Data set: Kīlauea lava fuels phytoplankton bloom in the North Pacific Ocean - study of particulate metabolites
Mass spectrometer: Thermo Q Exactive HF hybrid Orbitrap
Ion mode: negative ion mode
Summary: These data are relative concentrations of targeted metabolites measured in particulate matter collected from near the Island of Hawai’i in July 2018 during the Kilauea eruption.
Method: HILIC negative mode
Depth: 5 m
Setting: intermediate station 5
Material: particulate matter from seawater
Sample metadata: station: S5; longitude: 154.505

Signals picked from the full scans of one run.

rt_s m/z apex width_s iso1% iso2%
197 283.2646 1.3e6 431 - -
197 214.0797 3.4e5 21 - -
198 60.8694 3.5e5 8 - -
199 61.0006 6.0e5 39 - -
200 157.0150 4.1e5 36 - -
201 76.9688 1.8e6 17 - -
204 215.0740 4.6e5 104 - -
205 106.0400 9.3e5 5 - -
207 196.9101 3.6e5 11 - -
209 61.9871 3.1e6 8 - -
210 106.0400 1.9e6 4 - -
210 249.9768 9.6e5 422 - -
210 83.0239 4.5e5 5 - -
212 60.8694 4.3e5 8 - -
214 76.9688 1.8e6 22 - -
217 60.9829 6.0e5 14 - -
218 61.9871 3.1e6 7 - -
219 106.0400 8.4e5 4 - -
222 169.0691 5.0e5 9 - -
223 61.9871 2.9e6 4 - -
225 116.9275 2.2e6 104 - -
225 106.0399 7.0e5 5 - -
228 60.9831 5.5e5 22 - -
233 106.0400 9.9e5 6 - -
242 60.9832 5.4e5 11 - -
242 61.9871 3.2e6 4 - -
243 76.9688 1.9e6 22 - -
246 61.9871 3.0e6 9 - -
247 110.9746 1.3e6 8 - -
249 186.0064 4.5e5 24 - -
250 60.8694 4.0e5 24 - -
253 82.9530 2.7e6 10 - -
253 84.9500 9.6e5 9 - -
254 106.0399 6.2e5 7 - -
258 61.9871 2.8e6 6 - -
258 261.0964 4.4e5 25 - -
265 106.0400 3.6e5 5 - -
265 239.1401 3.5e5 237 - -
267 61.9871 3.3e6 15 - -
267 60.9829 6.1e5 11 - -
270 152.0378 8.4e5 13 - -
274 60.9829 5.4e5 12 - -
274 60.8694 3.7e5 7 - -
276 61.9871 3.0e6 5 - -
276 114.9352 1.8e6 31 - -
278 337.9065 3.5e6 35 4 46
278 116.9334 8.6e5 31 - -
278 560.8763 3.8e5 27 - -
283 60.8694 4.1e5 15 - -
286 134.0463 8.2e5 18 10 -
286 93.0002 7.8e5 13 - -
287 60.9829 4.8e5 6 - -
289 96.9764 3.9e5 303 - -
291 76.9688 2.1e6 71 - -
291 172.9573 1.8e6 168 - -
291 106.0399 5.5e5 4 - -
293 154.9466 1.2e6 167 - -
295 60.9829 5.5e5 10 - -
301 106.0399 7.7e5 5 - -
301 60.9829 5.8e5 11 - -
304 316.7395 1.3e6 9 - -
305 126.9040 2.0e7 9 - -
305 318.7377 6.3e5 9 - -
306 215.8376 4.9e5 12 - -
306 60.8694 3.7e5 11 - -
313 146.9651 4.3e5 10 - -
314 61.9871 1.7e7 15 - -
314 209.9488 3.9e5 8 - -
315 71.0126 6.0e5 41 - -
315 235.9537 3.5e5 16 - -
318 60.8694 3.8e5 13 - -
322 106.0400 2.2e6 4 - -
322 107.0352 6.9e5 9 - -
322 83.0239 6.1e5 4 - -
329 116.9275 1.8e6 78 - -
332 95.9790 6.3e5 322 - -
333 60.9830 5.5e5 19 - -
333 60.8694 3.5e5 5 - -
337 179.0869 2.6e6 27 7 -
339 172.0067 4.1e5 16 - -
339 180.0937 3.6e5 26 - -
346 60.0080 1.1e6 160 - -
348 60.9831 5.4e5 14 - -
349 61.9871 3.4e6 21 - -
351 61.1147 4.1e5 16 - -
351 60.8694 3.9e5 6 - -
353 106.0400 8.1e5 4 - -
353 83.0239 4.3e5 5 - -
355 96.9764 4.6e5 63 - -
358 61.9871 3.6e6 7 - -
358 194.9054 1.3e6 172 - -
369 87.0440 3.8e5 256 - -
370 61.9871 3.1e6 16 - -
372 94.9795 1.4e7 540 2 -
374 106.0399 8.2e5 4 - -
377 61.9871 3.0e6 13 - -
382 60.8694 4.3e5 10 - -
386 89.0232 6.6e5 18 - -
388 79.9562 3.5e5 33 - -
389 60.9831 5.8e5 33 - -
397 61.9871 3.7e6 9 - -
397 116.9275 1.6e6 34 - -
397 96.9590 3.9e5 45 - -
400 154.9466 1.6e6 79 - -
402 60.9830 5.9e5 14 - -
402 74.9926 4.2e5 35 - -
407 106.0400 1.1e6 4 - -
407 140.9854 3.8e5 20 - -
410 96.9590 4.2e5 95 - -
412 60.9830 4.2e5 8 - -
419 106.0400 1.6e6 5 - -
419 83.0239 4.0e5 4 - -
422 61.9871 3.4e6 8 - -
423 60.8694 4.1e5 6 - -
425 173.9569 3.9e5 105 20 -
426 232.9247 4.4e5 121 - -
428 60.8694 3.9e5 7 - -
430 154.9466 2.0e6 93 - -
431 172.9573 3.1e6 169 - -
433 61.9871 3.3e6 10 - -
435 60.8694 3.7e5 7 - -
437 60.9829 5.0e5 13 - -
438 74.9926 7.8e5 36 - -
438 169.0976 3.6e5 67 - -
441 106.0399 8.6e5 4 - -
441 119.0339 5.7e5 6 - -
443 60.9831 5.9e5 16 - -
443 60.8694 3.5e5 7 - -
443 61.0020 3.4e5 11 - -
445 96.9764 4.7e5 53 - -
446 124.9904 4.4e6 10 3 4
446 126.9971 4.1e6 10 - -
447 61.9871 3.5e6 7 - -
447 95.9830 3.7e5 7 - -
447 116.0706 3.5e5 15 - -
448 74.9926 8.5e5 11 - -
448 151.0617 4.4e5 14 - -
449 123.9011 4.5e5 84 - -
450 128.0343 2.0e6 9 5 -
450 205.1594 4.0e5 505 - -
451 76.9688 2.8e6 187 - -
453 61.9871 3.4e6 9 - -
453 61.9960 5.7e5 567 - -
454 95.9790 7.4e5 164 - -
454 106.0400 5.8e5 4 - -
461 126.9971 1.9e6 5 - -
461 170.9962 8.5e5 146 - -
461 62.9961 4.6e6 576 - -
461 61.0006 7.3e5 69 - -
462 139.0156 6.6e5 10 - -
463 80.9640 7.3e5 34 - -
464 60.9919 4.2e8 577 1 -
464 60.0080 1.3e6 178 - -
464 96.9764 5.2e5 29 - -
470 106.0399 5.6e5 5 - -
471 126.9971 2.3e6 17 - -
471 116.9275 1.6e6 66 - -
472 61.9871 3.8e6 21 - -
480 60.8694 3.8e5 27 - -
486 208.9342 3.8e5 39 - -
490 180.0521 4.5e5 10 - -
495 106.0400 6.7e5 12 - -
497 332.8597 4.3e5 24 - -
497 61.0010 3.9e5 10 - -
501 60.9828 5.6e5 5 - -
501 184.8224 1.1e6 14 - -
501 167.8509 5.3e5 56 - -
502 182.8244 2.2e6 13 - -
503 180.8264 1.1e6 13 - -
505 150.0413 1.3e6 11 5 -
506 178.8435 1.6e6 48 - -
506 158.8443 5.5e5 44 - -
507 254.8822 2.0e6 61 - -
507 252.8843 2.0e6 60 - -
507 180.8415 1.7e6 49 - -
507 392.8198 1.2e6 22 - -
507 390.8218 8.9e5 20 - -
508 248.9734 4.7e7 482 - -
508 303.6815 2.0e6 54 - -
508 298.6867 1.6e6 4 - -
508 296.6890 1.5e6 4 - -
508 305.6796 8.4e5 55 - -
508 300.6839 7.4e5 4 - -
508 294.6909 5.4e5 5 - -
508 299.6855 5.3e5 20 - -
508 394.8177 4.1e5 20 - -
508 330.8619 4.0e5 47 - -
512 162.8402 5.4e5 45 - -
514 60.9830 5.9e5 15 - -
521 278.7164 3.9e5 28 - -
522 60.9829 5.8e5 6 - -
523 128.0343 4.5e5 16 - -
524 140.9184 5.2e6 40 - -
524 160.8423 1.0e6 47 - -
524 226.7607 4.0e5 31 - -
527 80.9156 1.4e8 35 - -
527 78.9177 1.2e8 35 - -
527 222.7647 2.0e6 32 - -
527 224.7627 1.5e6 32 - -
528 142.9163 5.5e6 40 - -
